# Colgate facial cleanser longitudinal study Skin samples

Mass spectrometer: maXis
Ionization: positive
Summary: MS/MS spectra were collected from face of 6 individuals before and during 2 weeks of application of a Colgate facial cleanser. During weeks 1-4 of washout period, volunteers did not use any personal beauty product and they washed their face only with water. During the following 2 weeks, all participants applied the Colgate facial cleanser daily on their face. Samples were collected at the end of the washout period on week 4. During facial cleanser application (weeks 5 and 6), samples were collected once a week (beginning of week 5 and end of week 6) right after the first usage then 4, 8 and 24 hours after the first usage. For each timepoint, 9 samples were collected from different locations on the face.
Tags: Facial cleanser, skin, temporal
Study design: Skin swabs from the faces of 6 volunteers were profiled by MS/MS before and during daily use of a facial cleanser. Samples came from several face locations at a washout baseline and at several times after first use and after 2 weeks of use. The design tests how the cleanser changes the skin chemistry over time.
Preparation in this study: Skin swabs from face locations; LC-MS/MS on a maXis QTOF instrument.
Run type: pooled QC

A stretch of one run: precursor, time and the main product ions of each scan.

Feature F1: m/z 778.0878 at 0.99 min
{154.9989, 4}; {173.0061, 19}; {184.9617, 9}; {255.9791, 11}; {310.0037, 8}; {317.9414, 13}; {429.9514, 19}; {493.0935, 12}; {547.4022, 10}; {561.9656, 23}; {693.9979, 100}; {694.9905, 13}; {736.0426, 9}; {737.0284, 6}; {738.1096, 14}; {778.0949, 70}

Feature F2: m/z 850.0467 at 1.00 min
{543.9687, 7}; {675.9729, 10}; {807.9992, 100}; {809.0056, 15}; {850.0494, 22}

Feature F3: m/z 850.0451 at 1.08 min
{80.9486, 4}; {228.9206, 4}; {245.9291, 11}; {319.9335, 5}; {471.9713, 6}; {563.9695, 12}; {583.9701, 4}; {655.9707, 5}; {675.9861, 14}; {807.9990, 100}; {809.0007, 25}; {810.0140, 5}; {850.0427, 43}

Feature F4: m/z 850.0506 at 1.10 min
{245.9382, 7}; {319.9311, 4}; {325.9283, 4}; {431.9446, 5}; {543.9573, 5}; {563.9690, 9}; {675.9850, 14}; {808.0006, 100}; {809.0102, 18}; {809.9859, 6}; {850.0433, 37}

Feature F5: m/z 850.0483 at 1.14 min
{248.9186, 6}; {250.9134, 7}; {299.9315, 4}; {342.9294, 4}; {359.9453, 4}; {451.9586, 4}; {543.9696, 7}; {563.9803, 5}; {583.9776, 5}; {670.9044, 4}; {675.9724, 8}; {676.0096, 5}; {676.9916, 5}; {808.0087, 100}; {809.0039, 14}; {810.0040, 8}; {816.0235, 4}; {850.0548, 42}

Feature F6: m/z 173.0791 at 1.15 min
{132.0006, 79}; {136.9312, 100}; {150.0136, 32}

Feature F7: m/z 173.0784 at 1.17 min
{84.9578, 11}; {144.9786, 8}; {173.0792, 100}

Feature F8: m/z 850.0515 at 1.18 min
{175.9885, 5}; {227.0051, 5}; {248.9167, 5}; {249.9197, 4}; {319.9370, 8}; {357.9543, 5}; {451.9496, 7}; {523.9558, 5}; {563.9578, 8}; {583.9574, 5}; {655.9807, 10}; {675.9882, 11}; {807.9987, 100}; {809.0092, 24}; {850.0531, 39}

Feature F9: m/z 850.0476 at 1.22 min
{227.9213, 5}; {236.9515, 5}; {563.9608, 7}; {574.0038, 5}; {655.9634, 5}; {675.9849, 14}; {676.9832, 4}; {807.9968, 100}; {809.0072, 15}; {810.0049, 4}; {850.0446, 32}

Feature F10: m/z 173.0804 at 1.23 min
{139.1689, 4}; {150.0173, 14}; {155.1066, 14}; {173.0772, 100}

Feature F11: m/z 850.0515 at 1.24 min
{245.9483, 7}; {246.9188, 5}; {248.9043, 4}; {299.9279, 11}; {319.9349, 8}; {339.9483, 5}; {347.9486, 5}; {543.9725, 6}; {563.9791, 5}; {675.9857, 15}; {808.0063, 100}; {809.0012, 23}; {810.0289, 5}; {811.0583, 4}; {850.0555, 33}

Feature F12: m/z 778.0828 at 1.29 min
{315.9660, 18}; {317.9391, 26}; {349.2006, 18}; {424.8141, 12}; {429.9464, 32}; {430.9279, 18}; {449.9672, 22}; {518.2416, 14}; {532.0163, 22}; {539.3607, 19}; {541.9570, 38}; {544.9574, 18}; {549.0955, 18}; {553.4106, 24}; {561.9865, 14}; {585.7581, 14}; {595.3751, 14}; {656.3816, 15}; {678.7105, 27}; {693.9854, 96}; {694.0034, 100}; {694.9875, 30}; {695.0255, 31}; {696.9843, 11}; {733.4780, 14}; {736.0430, 74}; {738.0494, 14}; {778.0783, 85}

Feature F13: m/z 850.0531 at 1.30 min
{248.9159, 6}; {258.9602, 5}; {328.9719, 5}; {543.9587, 9}; {563.9674, 16}; {675.9775, 11}; {807.9974, 100}; {808.9965, 22}; {809.9942, 5}; {850.0449, 24}

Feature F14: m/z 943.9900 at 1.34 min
{348.0116, 8}; {376.9576, 5}; {504.9233, 5}; {510.2429, 4}; {552.9144, 7}; {594.6425, 8}; {835.8768, 5}; {901.9710, 2}; {943.9800, 100}

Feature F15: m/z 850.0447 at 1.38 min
{248.9157, 5}; {327.9720, 5}; {348.9791, 5}; {461.9998, 5}; {480.0087, 4}; {480.9941, 5}; {543.9603, 5}; {563.9730, 7}; {655.9766, 5}; {675.9737, 8}; {693.9916, 6}; {807.9988, 100}; {809.0119, 16}; {826.0356, 4}; {850.0489, 46}

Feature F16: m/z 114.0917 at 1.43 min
{90.9494, 13}; {114.0916, 100}

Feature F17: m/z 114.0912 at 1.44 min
{96.0872, 16}; {114.0908, 100}

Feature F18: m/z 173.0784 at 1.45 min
{84.9601, 18}; {156.0685, 12}; {157.0838, 13}; {173.0809, 100}

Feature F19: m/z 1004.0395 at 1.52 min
{524.8113, 5}; {530.7258, 5}; {544.9236, 5}; {607.9379, 5}; {859.6088, 6}; {921.9983, 5}; {943.9946, 100}; {944.9662, 12}; {945.0219, 14}; {945.9774, 6}; {946.0563, 9}; {947.9944, 4}; {967.6107, 5}

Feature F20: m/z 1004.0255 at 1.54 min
{536.0692, 7}; {577.1013, 4}; {597.9746, 4}; {700.7947, 6}; {789.9949, 4}; {825.9088, 4}; {901.9257, 4}; {902.0052, 12}; {943.9983, 100}; {944.9886, 29}; {945.9745, 5}; {948.8896, 6}

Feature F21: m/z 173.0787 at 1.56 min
{154.9640, 20}; {155.0704, 18}; {173.0811, 100}

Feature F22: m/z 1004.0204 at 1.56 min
{84.0771, 18}; {299.1414, 9}; {308.9545, 7}; {491.2314, 9}; {499.9574, 14}; {596.0660, 5}; {613.7740, 13}; {645.3224, 11}; {777.6092, 10}; {796.9545, 9}; {843.9088, 5}; {928.7289, 4}; {943.9817, 100}; {944.9126, 4}; {944.9781, 23}; {945.7111, 6}; {945.9788, 16}; {946.0154, 9}; {949.6951, 6}; {958.2104, 8}

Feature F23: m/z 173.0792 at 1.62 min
{126.0954, 10}; {154.9729, 11}; {167.9515, 9}; {173.0808, 100}

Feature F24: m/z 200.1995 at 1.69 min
{89.0603, 90}; {158.9589, 90}; {176.0123, 100}

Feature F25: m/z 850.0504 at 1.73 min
{238.9715, 4}; {317.9456, 4}; {319.9364, 7}; {340.9287, 5}; {364.9485, 5}; {391.9480, 4}; {394.9389, 4}; {411.9453, 16}; {563.9636, 9}; {643.9590, 4}; {655.9697, 5}; {675.9823, 18}; {696.9675, 4}; {808.0095, 100}; {809.0040, 19}; {850.0583, 44}

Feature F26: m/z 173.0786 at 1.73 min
{84.9589, 18}; {132.0062, 20}; {133.0042, 14}; {150.0153, 20}; {173.0806, 100}

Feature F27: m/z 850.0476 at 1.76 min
{226.9872, 5}; {268.0004, 4}; {337.1042, 4}; {339.9379, 5}; {451.9590, 12}; {523.9715, 5}; {543.9614, 5}; {563.9592, 7}; {583.9684, 7}; {590.8848, 5}; {655.9631, 7}; {675.9941, 12}; {695.9795, 5}; {775.5754, 4}; {808.0063, 100}; {808.9980, 26}; {810.0143, 4}; {850.0532, 36}

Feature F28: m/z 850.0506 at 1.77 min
{246.9318, 5}; {299.9257, 5}; {319.9289, 9}; {324.9226, 5}; {328.9800, 6}; {342.9358, 4}; {431.9536, 7}; {432.9272, 4}; {523.9515, 4}; {563.9965, 5}; {675.9766, 10}; {693.9777, 5}; {808.0057, 100}; {809.0074, 9}; {809.9958, 7}; {850.0490, 54}

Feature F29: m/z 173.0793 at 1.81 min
{109.1013, 20}; {150.0154, 20}; {157.0864, 16}; {173.0794, 100}

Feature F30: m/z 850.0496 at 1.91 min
{236.9621, 5}; {257.9571, 4}; {288.0025, 5}; {319.9302, 4}; {339.2371, 5}; {339.9391, 9}; {431.9527, 5}; {471.9640, 4}; {543.9501, 6}; {563.9683, 8}; {655.9899, 5}; {675.9686, 8}; {807.9977, 100}; {808.9987, 23}; {811.0035, 4}; {850.0453, 45}

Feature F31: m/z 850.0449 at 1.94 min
{246.9248, 4}; {249.9036, 5}; {250.9017, 4}; {258.9519, 5}; {299.9280, 5}; {319.9357, 9}; {431.9399, 5}; {441.9730, 4}; {521.9562, 4}; {523.9549, 8}; {563.9678, 5}; {655.9785, 10}; {675.9828, 10}; {695.9741, 6}; {807.9996, 100}; {809.0002, 33}; {850.0522, 42}

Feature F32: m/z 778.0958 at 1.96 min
{236.9733, 9}; {237.0153, 4}; {271.9352, 10}; {297.9334, 8}; {327.9887, 9}; {331.9187, 9}; {338.9399, 11}; {399.9631, 6}; {409.9442, 9}; {428.9071, 9}; {429.9624, 5}; {442.8088, 12}; {448.0704, 13}; {448.3763, 8}; {449.9594, 8}; {467.9618, 10}; {478.2056, 9}; {579.9872, 18}; {674.0029, 7}; {694.0021, 100}; {694.9958, 25}; {736.0329, 36}

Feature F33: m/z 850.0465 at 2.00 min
{247.9363, 4}; {319.9436, 4}; {328.9713, 6}; {337.9474, 4}; {359.9411, 7}; {431.9418, 4}; {543.9590, 5}; {563.9590, 5}; {655.9653, 7}; {808.0035, 100}; {809.0105, 13}; {810.0255, 6}; {850.0478, 30}

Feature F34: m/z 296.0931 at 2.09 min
{99.9834, 13}; {121.1018, 4}; {228.1075, 13}; {236.0662, 8}; {236.1757, 5}; {243.8839, 5}; {249.0352, 13}; {252.9752, 9}; {256.1003, 12}; {257.2433, 17}; {268.0568, 10}; {279.1924, 9}; {296.0918, 100}

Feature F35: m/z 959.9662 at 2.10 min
{325.1667, 13}; {343.8607, 28}; {367.0449, 11}; {393.2815, 25}; {395.0333, 28}; {418.9663, 18}; {446.8889, 20}; {471.0925, 25}; {472.9620, 29}; {572.0894, 22}; {579.8375, 18}; {599.9355, 29}; {609.9125, 17}; {643.2703, 10}; {644.1317, 14}; {696.8845, 25}; {713.8980, 16}; {713.9751, 19}; {722.0453, 17}; {790.0283, 20}; {825.9456, 12}; {951.7646, 10}; {957.9841, 100}

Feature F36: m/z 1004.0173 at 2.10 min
{80.9485, 13}; {84.0839, 10}; {319.9351, 8}; {400.9260, 5}; {678.0063, 6}; {790.0297, 6}; {848.7628, 7}; {922.0229, 10}; {943.9804, 100}; {944.9978, 27}; {945.7415, 9}; {945.9985, 8}; {946.9852, 6}; {951.0270, 7}; {963.1845, 6}

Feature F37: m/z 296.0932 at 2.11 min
{94.0780, 10}; {95.0841, 12}; {111.0808, 8}; {112.9600, 5}; {180.0905, 10}; {224.2763, 3}; {235.0910, 4}; {236.0676, 18}; {236.0932, 14}; {241.0677, 7}; {247.0867, 9}; {268.0665, 10}; {274.0208, 10}; {284.9312, 9}; {296.0925, 100}

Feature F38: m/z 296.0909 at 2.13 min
{111.0785, 20}; {159.1011, 14}; {236.0817, 21}; {239.2355, 25}; {255.0219, 19}; {256.0243, 14}; {256.9341, 20}; {257.2468, 20}; {279.2346, 28}; {296.0907, 100}

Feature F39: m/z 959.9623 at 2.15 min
{175.9923, 10}; {270.9481, 11}; {292.9259, 11}; {355.9111, 10}; {590.1545, 11}; {601.9572, 13}; {677.9811, 6}; {685.3407, 7}; {789.9937, 6}; {803.0431, 8}; {829.2451, 5}; {830.6801, 6}; {835.5248, 7}; {846.1989, 8}; {902.9884, 6}; {940.9666, 10}; {941.0300, 12}; {957.9827, 26}; {958.0147, 27}; {959.9513, 100}

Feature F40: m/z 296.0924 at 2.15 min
{93.0653, 10}; {109.1000, 8}; {200.0672, 6}; {236.0831, 12}; {241.0625, 12}; {254.0842, 11}; {257.2452, 18}; {261.0934, 5}; {268.0662, 8}; {269.0612, 5}; {276.1984, 8}; {294.1273, 6}; {296.0941, 100}

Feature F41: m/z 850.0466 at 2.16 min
{194.0007, 6}; {232.9177, 12}; {256.9754, 6}; {277.9585, 5}; {308.9542, 4}; {319.9332, 4}; {320.9165, 5}; {328.0160, 7}; {357.9561, 5}; {359.9514, 10}; {431.9400, 5}; {451.9317, 5}; {454.9423, 5}; {523.9575, 4}; {543.9708, 5}; {563.9636, 15}; {564.9933, 5}; {655.9696, 6}; {675.9869, 15}; {808.0034, 100}; {809.0018, 21}; {809.9894, 6}; {850.0443, 52}

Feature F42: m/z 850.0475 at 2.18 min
{227.9234, 4}; {228.9201, 6}; {297.9299, 5}; {299.9283, 7}; {319.9386, 4}; {340.9214, 5}; {388.9887, 4}; {431.9633, 4}; {523.9560, 5}; {543.9518, 7}; {583.9693, 4}; {675.9918, 20}; {676.9795, 4}; {808.0021, 100}; {808.9927, 25}; {850.0441, 56}

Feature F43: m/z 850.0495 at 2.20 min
{227.9623, 5}; {319.9340, 6}; {389.9910, 5}; {471.9695, 4}; {543.9577, 8}; {563.9580, 6}; {635.9689, 4}; {675.9826, 11}; {807.9995, 100}; {808.9924, 13}; {850.0453, 35}

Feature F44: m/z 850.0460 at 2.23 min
{319.9427, 7}; {459.9891, 5}; {635.9689, 6}; {655.9762, 6}; {675.9894, 22}; {765.9361, 4}; {807.9948, 100}; {809.0179, 12}; {850.0422, 43}

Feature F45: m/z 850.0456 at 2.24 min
{178.9873, 5}; {236.9602, 8}; {299.9241, 4}; {431.9529, 5}; {543.9599, 7}; {563.9653, 5}; {675.9858, 10}; {807.9996, 100}; {809.0044, 14}; {850.0518, 34}

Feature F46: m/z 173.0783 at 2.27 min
{75.0443, 13}; {167.9503, 8}; {173.0799, 100}

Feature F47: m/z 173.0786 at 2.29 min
{83.0888, 10}; {116.0630, 9}; {128.9534, 11}; {150.0147, 7}; {173.0785, 100}

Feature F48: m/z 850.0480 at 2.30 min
{228.9109, 4}; {245.9322, 5}; {297.9332, 5}; {319.9353, 7}; {320.9130, 6}; {411.9292, 5}; {431.9492, 7}; {451.9457, 4}; {471.9608, 5}; {543.9526, 7}; {676.0042, 10}; {807.9963, 100}; {809.0004, 17}; {810.0099, 7}; {850.0388, 38}

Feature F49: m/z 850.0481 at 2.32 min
{175.9880, 9}; {232.9242, 4}; {250.9119, 7}; {299.9293, 6}; {317.9381, 4}; {319.9357, 7}; {391.9276, 6}; {411.9278, 5}; {432.9413, 5}; {471.9661, 4}; {543.9682, 7}; {563.9786, 6}; {675.9810, 17}; {695.9857, 6}; {807.9989, 100}; {808.9974, 19}; {810.0068, 8}; {850.0420, 18}

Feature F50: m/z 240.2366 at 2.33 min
{111.0789, 94}; {198.1825, 63}; {205.1536, 22}; {217.0419, 100}; {221.2240, 59}

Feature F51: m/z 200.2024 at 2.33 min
{184.0997, 20}; {200.2005, 100}
